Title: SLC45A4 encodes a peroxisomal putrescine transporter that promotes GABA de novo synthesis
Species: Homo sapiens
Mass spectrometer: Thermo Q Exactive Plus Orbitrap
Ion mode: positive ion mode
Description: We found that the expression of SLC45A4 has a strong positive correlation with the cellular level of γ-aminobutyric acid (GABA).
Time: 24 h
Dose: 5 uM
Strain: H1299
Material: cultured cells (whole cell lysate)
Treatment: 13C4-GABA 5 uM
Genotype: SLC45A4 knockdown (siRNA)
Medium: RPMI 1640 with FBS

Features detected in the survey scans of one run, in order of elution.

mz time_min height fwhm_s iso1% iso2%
533.954 6.53 1.1e5 3 - -
510.936 6.53 1.0e5 2 - -
288.030 6.54 1.5e5 4 - -
615.910 6.54 1.4e5 2 - -
686.921 6.54 8.3e4 2 - -
588.941 6.54 2.8e5 3 - -
629.942 6.54 2.6e5 3 - -
286.970 6.54 2.4e5 8 - -
576.979 6.54 2.1e5 9 - -
271.980 6.54 1.8e5 15 - -
520.969 6.54 1.5e5 2 - -
263.031 6.54 1.5e5 4 - -
511.998 6.54 1.4e5 2 - -
612.983 6.54 1.3e5 9 - -
768.436 6.54 1.3e5 3 - -
870.936 6.54 1.2e5 3 - -
604.921 6.54 9.6e4 2 - -
264.985 6.55 1.5e5 6 - -
573.463 6.55 1.4e5 3 - -
727.435 6.55 1.4e5 2 - -
820.917 6.55 1.4e5 4 - -
723.925 6.55 1.3e5 4 - -
490.959 6.55 2.9e5 2 - -
821.023 6.55 1.4e5 2 - -
352.959 6.55 1.0e5 4 - -
849.938 6.56 2.2e5 11 - -
916.950 6.56 1.6e5 2 - -
830.949 6.56 1.3e5 3 - -
639.974 6.56 9.9e4 2 - -
797.457 6.56 2.2e5 9 - -
269.136 6.56 2.2e5 4 - -
618.463 6.56 1.7e5 5 - -
584.942 6.56 1.5e5 3 - -
510.994 6.56 1.4e5 5 - -
892.990 6.56 1.4e5 2 - -
577.462 6.56 1.4e5 6 - -
666.978 6.56 1.2e5 5 - -
186.914 6.57 2.4e5 6 - -
436.011 6.57 2.3e5 7 - -
187.075 6.57 2.1e5 3 - -
875.951 6.57 2.1e5 3 - -
666.945 6.57 2.0e5 9 - -
553.000 6.57 1.7e5 8 - -
107.967 6.57 1.7e5 23 - -
871.950 6.57 1.4e5 7 - -
557.972 6.57 1.3e5 2 - -
647.484 6.57 2.4e5 7 - -
580.973 6.57 2.0e5 5 - -
625.943 6.57 1.7e5 4 - -
945.973 6.57 1.6e5 4 - -
190.002 6.57 1.3e5 7 - -
592.937 6.57 1.2e5 4 - -
837.998 6.57 1.2e5 2 - -
227.125 6.58 2.6e5 12 - -
884.519 6.58 2.3e5 6 - -
713.507 6.58 2.3e5 5 - -
684.486 6.58 2.2e5 7 - -
972.941 6.58 2.1e5 9 - -
934.965 6.58 1.9e5 8 - -
495.010 6.58 1.5e5 13 - -
745.612 6.58 1.3e5 11 - -
799.509 6.58 1.1e5 2 - -
748.002 6.58 2.7e5 5 - -
173.983 6.58 2.7e5 11 - -
520.481 6.58 2.7e5 7 - -
404.973 6.58 2.5e5 9 - -
993.005 6.58 2.3e5 7 - -
228.992 6.58 2.1e5 16 - -
838.458 6.58 2.1e5 9 - -
961.463 6.58 1.6e5 5 - -
482.977 6.59 2.4e5 12 - -
929.993 6.59 2.4e5 4 - -
762.980 6.59 2.3e5 13 - -
602.484 6.59 2.3e5 7 - -
189.970 6.59 2.0e5 13 - -
966.019 6.59 1.9e5 5 - -
707.946 6.59 1.7e5 3 - -
881.010 6.59 1.7e5 4 - -
244.954 6.59 1.3e5 7 - -
631.505 6.59 1.2e5 6 - -
978.001 6.59 2.4e5 6 - -
773.998 6.59 2.1e5 5 - -
354.008 6.59 2.1e5 8 - -
970.993 6.59 2.0e5 3 - -
931.940 6.60 2.9e5 3 - -
877.010 6.60 1.7e5 4 - -
799.007 6.60 1.7e5 7 - -
848.491 6.60 1.7e5 5 - -
338.990 6.60 1.6e5 4 - -
925.520 6.60 1.6e5 3 - -
766.488 6.60 1.6e5 6 - -
543.981 6.60 1.2e5 3 - -
590.504 6.60 1.2e5 5 - -
74.959 6.60 9.7e4 5 - -
739.020 6.60 2.3e5 6 - -
859.970 6.60 2.2e5 8 - -
556.510 6.60 1.9e5 5 - -
737.468 6.60 1.3e5 5 - -
966.522 6.60 1.2e5 2 - -
845.022 6.61 2.3e5 6 - -
725.488 6.61 2.3e5 3 - -
420.993 6.61 2.0e5 3 - -
900.971 6.61 1.9e5 7 - -
510.936 6.61 1.8e5 9 - -
486.974 6.61 1.7e5 8 - -
696.467 6.61 1.6e5 7 - -
676.505 6.61 1.5e5 5 - -
770.488 6.61 1.5e5 5 - -
660.962 6.61 1.2e5 6 - -
565.983 6.61 1.0e5 3 - -
896.500 6.61 2.8e5 4 - -
863.969 6.61 2.8e5 7 - -
132.003 6.61 2.8e5 11 - -
852.962 6.61 2.7e5 9 - -
756.456 6.61 2.6e5 9 - -
643.485 6.61 2.3e5 7 - -
510.448 6.61 2.2e5 12 - -
836.008 6.61 2.2e5 3 - -
982.973 6.61 2.0e5 3 - -
949.481 6.61 2.0e5 5 - -
904.971 6.61 2.0e5 8 - -
502.995 6.61 1.7e5 6 - -
658.020 6.61 1.6e5 8 - -
927.025 6.61 1.3e5 7 - -
434.023 6.61 1.2e5 6 - -
322.970 6.62 2.7e5 9 - -
822.969 6.62 2.6e5 7 57 -
606.483 6.62 2.6e5 8 58 -
700.466 6.62 1.8e5 10 - -
892.991 6.62 1.7e5 4 - -
821.023 6.62 1.7e5 5 - -
478.979 6.62 1.6e5 6 - -
444.984 6.62 1.5e5 3 - -
651.496 6.62 1.5e5 5 - -
502.940 6.62 1.3e5 4 - -
569.968 6.62 1.2e5 2 - -
919.960 6.62 2.6e5 9 - -
810.987 6.62 2.5e5 8 - -
942.963 6.62 2.2e5 13 - -
622.975 6.62 2.1e5 10 - -
840.008 6.62 2.0e5 5 - -
721.017 6.62 1.7e5 4 - -
795.508 6.62 1.5e5 4 - -
163.133 6.62 1.4e5 3 - -
847.990 6.63 2.5e5 6 - -
673.998 6.63 2.4e5 12 - -
186.913 6.63 2.3e5 5 - -
688.485 6.63 2.1e5 9 - -
851.989 6.63 1.9e5 8 - -
268.856 6.63 1.9e5 6 - -
756.000 6.63 1.8e5 10 - -
600.017 6.63 1.4e5 6 - -
556.992 6.63 2.2e5 9 - -
123.003 6.63 2.1e5 9 - -
655.466 6.63 1.8e5 7 - -
638.992 6.63 1.6e5 5 - -
623.953 6.63 1.5e5 10 - -
748.947 6.64 1.8e5 9 - -
511.998 6.64 1.6e5 6 - -
844.982 6.64 1.5e5 7 - -
541.950 6.64 1.4e5 8 - -
362.956 6.64 1.3e5 2 - -
281.951 6.64 1.2e5 3 - -
837.999 6.64 1.0e5 4 - -
662.975 6.64 2.8e5 9 - -
752.946 6.64 2.3e5 5 - -
272.006 6.64 2.2e5 10 - -
271.972 6.64 1.8e5 15 - -
576.017 6.64 1.8e5 11 - -
338.990 6.64 1.4e5 3 - -
916.951 6.64 1.4e5 4 - -
952.941 6.64 9.4e4 2 - -
551.450 6.65 2.4e5 7 - -
920.461 6.65 1.9e5 8 - -
861.917 6.65 1.8e5 5 - -
308.933 6.65 1.3e5 9 - -
660.962 6.65 1.1e5 8 - -
711.945 6.65 2.8e5 7 - -
346.989 6.65 2.0e5 19 - -
557.972 6.65 1.9e5 6 - -
782.468 6.65 1.7e5 4 - -
639.974 6.65 1.6e5 3 - -
428.992 6.65 1.6e5 17 - -
834.948 6.65 1.6e5 5 - -
528.477 6.65 1.5e5 3 - -
902.919 6.65 1.5e5 3 - -
353.975 6.65 1.2e5 4 - -
932.441 6.65 1.1e5 4 - -
763.984 6.65 9.0e4 4 - -
715.956 6.65 8.4e4 3 - -
578.960 6.66 2.6e5 14 - -
680.977 6.66 1.9e5 2 - -
875.950 6.66 1.5e5 6 - -
520.969 6.66 1.9e5 7 - -
779.916 6.66 1.8e5 4 - -
584.942 6.66 1.6e5 5 - -
707.946 6.66 1.5e5 5 - -
787.956 6.66 1.2e5 5 - -
625.942 6.67 1.3e5 4 - -
861.963 6.67 1.0e5 2 - -
193.131 6.67 9.3e4 4 - -
190.002 6.67 8.6e4 3 - -
580.957 6.67 2.3e5 10 - -
738.914 6.67 2.0e5 6 - -
536.461 6.67 2.0e5 10 - -
789.947 6.67 2.0e5 9 - -
820.917 6.67 1.9e5 2 - -
618.464 6.67 1.8e5 6 - -
592.938 6.68 2.5e5 5 - -
521.927 6.68 2.3e5 14 - -
764.927 6.68 2.1e5 5 - -
844.983 6.68 1.3e5 2 - -
805.928 6.68 1.3e5 5 - -
577.014 6.68 1.1e5 4 - -
105.061 6.68 9.2e4 4 - -
105.027 6.68 2.8e5 3 - -
498.955 6.68 2.5e5 6 - -
723.926 6.68 1.9e5 6 - -
659.465 6.68 1.9e5 5 - -
615.910 6.68 1.6e5 4 - -
697.913 6.68 1.6e5 6 - -
626.908 6.68 1.2e5 6 - -
592.997 6.68 8.5e4 3 - -
104.959 6.69 2.6e5 4 - -
793.948 6.69 2.1e5 6 - -
741.467 6.69 1.6e5 5 - -
186.915 6.69 1.6e5 6 - -
242.962 6.69 1.3e5 12 - -
268.859 6.69 1.2e5 2 - -
396.994 6.69 1.1e5 2 - -
780.937 6.69 1.0e5 5 - -
629.943 6.70 2.7e5 8 - -
788.934 6.70 1.8e5 5 - -
674.939 6.70 1.5e5 6 - -
694.905 6.70 1.3e5 4 - -
506.939 6.70 2.5e5 5 - -
706.932 6.70 2.0e5 9 - -
551.937 6.70 2.0e5 3 - -
690.938 6.70 1.6e5 10 - -
633.939 6.70 1.4e5 5 - -
686.434 6.70 1.2e5 2 - -
261.131 6.70 1.1e5 16 - -
612.902 6.70 1.0e5 4 - -
518.919 6.71 1.1e5 6 - -
264.977 6.71 1.1e5 10 - -
249.007 6.71 9.3e4 8 - -
548.982 6.71 8.8e4 5 - -
400.902 6.71 7.6e4 5 - -
494.958 6.71 2.2e5 14 - -
646.911 6.71 1.5e5 6 - -
728.913 6.71 1.1e5 6 - -
130.958 6.72 2.2e5 15 - -
641.923 6.72 2.0e5 7 - -
720.917 6.72 1.7e5 6 - -
577.462 6.72 1.4e5 6 - -
430.979 6.72 1.4e5 9 - -
602.947 6.72 1.2e5 6 - -
573.951 6.72 1.2e5 5 - -
626.933 6.72 1.1e5 4 - -
269.136 6.72 9.4e4 5 - -
544.930 6.72 9.3e4 3 - -
477.917 6.72 9.0e4 3 - -
444.960 6.72 7.4e4 6 - -
588.942 6.72 2.8e5 7 - -
802.920 6.72 1.9e5 7 - -
559.920 6.72 1.5e5 3 - -
604.921 6.72 1.5e5 5 - -
602.973 6.72 1.3e5 2 - -
482.906 6.72 1.3e5 2 - -
282.025 6.72 1.2e5 11 - -
492.906 6.72 1.1e5 5 - -
810.915 6.72 1.0e5 2 - -
363.954 6.72 9.7e4 12 - -
364.952 6.72 6.8e4 5 - -
556.912 6.73 1.4e5 6 - -
270.956 6.73 1.3e5 5 - -
533.908 6.73 1.0e5 5 - -
510.994 6.73 9.9e4 5 - -
585.932 6.73 9.8e4 6 - -
698.934 6.73 9.2e4 5 - -
542.927 6.73 2.6e5 7 - -
490.941 6.73 2.0e5 6 - -
666.978 6.73 1.6e5 11 - -
598.974 6.73 1.4e5 3 - -
564.909 6.73 1.4e5 3 - -
384.976 6.73 9.3e4 6 - -
360.958 6.73 8.3e4 9 - -
396.994 6.73 7.0e4 3 - -
348.977 6.74 2.5e5 19 - -
144.927 6.74 2.3e5 10 - -
638.914 6.74 2.3e5 5 - -
378.921 6.74 2.2e5 6 - -
772.941 6.74 1.4e5 6 - -
616.933 6.74 1.4e5 7 - -
522.924 6.74 1.4e5 5 - -
224.001 6.74 9.4e4 22 - -
438.916 6.74 7.0e4 3 - -
413.265 6.74 1.5e5 11 - -
211.960 6.74 6.9e4 5 - -
460.923 6.75 2.1e5 8 - -
274.910 6.75 1.7e5 7 - -
318.900 6.75 1.6e5 7 - -
362.956 6.75 1.5e5 8 - -
438.942 6.75 1.3e5 6 - -
251.952 6.75 1.0e5 5 - -
544.906 6.75 1.0e5 5 - -
331.972 6.75 5.1e4 3 - -
266.974 6.75 2.8e5 16 - -
510.969 6.75 2.3e5 9 - -
404.992 6.75 2.0e5 10 - -
608.935 6.75 1.4e5 7 - -
486.995 6.75 1.4e5 6 - -
408.938 6.75 1.3e5 7 - -
250.177 6.75 1.3e5 10 - -
576.978 6.75 1.1e5 3 - -
331.208 6.75 1.1e5 18 - -
393.297 6.75 1.1e5 8 - -
207.989 6.75 1.1e5 23 - -
282.949 6.75 1.0e5 9 - -
269.208 6.75 9.4e4 11 - -
708.910 6.75 7.7e4 3 - -
229.962 6.75 7.3e4 4 - -
302.144 6.75 5.9e4 4 - -
240.015 6.75 5.9e4 3 - -
346.979 6.75 5.1e4 3 - -
534.930 6.76 1.3e5 4 - -
305.011 6.76 1.1e5 7 - -
462.902 6.76 1.0e5 5 - -
474.909 6.76 8.5e4 6 - -
503.976 6.76 7.3e4 4 - -
193.131 6.76 7.0e4 4 - -
288.945 6.76 5.2e4 3 - -
380.900 6.76 1.5e5 7 - -
239.088 6.76 1.2e5 10 - -
212.935 6.76 9.0e4 8 - -
174.082 6.76 7.3e4 14 - -
225.997 6.77 2.8e5 26 - -
549.055 6.77 1.5e5 5 - -
281.951 6.77 1.4e5 8 - -
239.977 6.77 1.2e5 19 - -
572.942 6.77 1.1e5 7 - -
573.016 6.77 1.1e5 4 - -
236.933 6.77 8.4e4 4 - -
252.928 6.77 8.2e4 4 - -
631.058 6.77 7.9e4 3 - -
524.903 6.77 6.7e4 3 - -
248.966 6.77 2.3e5 13 - -
258.032 6.77 9.3e4 7 - -
492.993 6.77 5.9e4 3 - -
731.004 6.77 5.7e4 3 - -
241.973 6.77 5.4e4 3 - -
296.918 6.78 2.6e5 8 - -
286.942 6.78 2.1e5 16 - -
551.036 6.78 1.3e5 4 - -
184.971 6.78 1.2e5 23 - -
367.000 6.78 9.7e4 5 - -
358.918 6.78 7.8e4 7 - -
543.038 6.78 2.7e5 5 - -
655.019 6.78 9.7e4 3 - -
553.014 6.78 9.4e4 3 - -
338.107 6.78 7.2e4 7 - -
392.906 6.78 6.5e4 3 - -
371.034 6.78 6.4e4 4 - -
384.043 6.78 6.2e4 2 - -
301.034 6.78 5.5e4 4 - -
176.029 6.79 2.6e5 7 - -
233.078 6.79 1.9e5 14 - -
302.040 6.79 1.9e5 5 - -
289.031 6.79 1.8e5 5 - -
491.014 6.79 1.2e5 4 - -
469.032 6.79 1.2e5 4 - -
625.041 6.79 1.1e5 4 - -
471.011 6.79 7.1e4 3 - -
554.993 6.79 6.5e4 4 - -
168.099 6.79 6.4e4 4 - -
556.972 6.79 6.3e4 4 - -
116.107 6.79 5.2e4 2 - -
176.041 6.79 1.8e5 5 - -
649.002 6.79 1.2e5 4 - -
140.068 6.79 1.1e5 9 - -
298.024 6.79 1.1e5 5 - -
183.011 6.79 7.1e4 5 - -
527.061 6.79 5.0e4 3 - -
216.022 6.80 1.6e5 5 - -
410.990 6.80 1.6e5 5 - -
567.000 6.80 1.3e5 4 - -
419.098 6.80 1.8e5 5 - -
445.058 6.80 1.5e5 5 - -
135.016 6.80 1.4e5 6 - -
371.144 6.80 1.4e5 2 - -
501.028 6.80 1.1e5 5 - -
402.994 6.80 7.6e4 6 - -
336.089 6.80 7.0e4 3 - -
260.030 6.80 6.5e4 4 - -
619.024 6.80 6.5e4 4 - -
218.025 6.80 5.8e4 5 - -
220.047 6.80 5.6e4 6 - -
414.269 6.80 5.4e4 3 - -
257.135 6.80 5.1e4 10 - -
659.090 6.80 4.6e4 2 - -
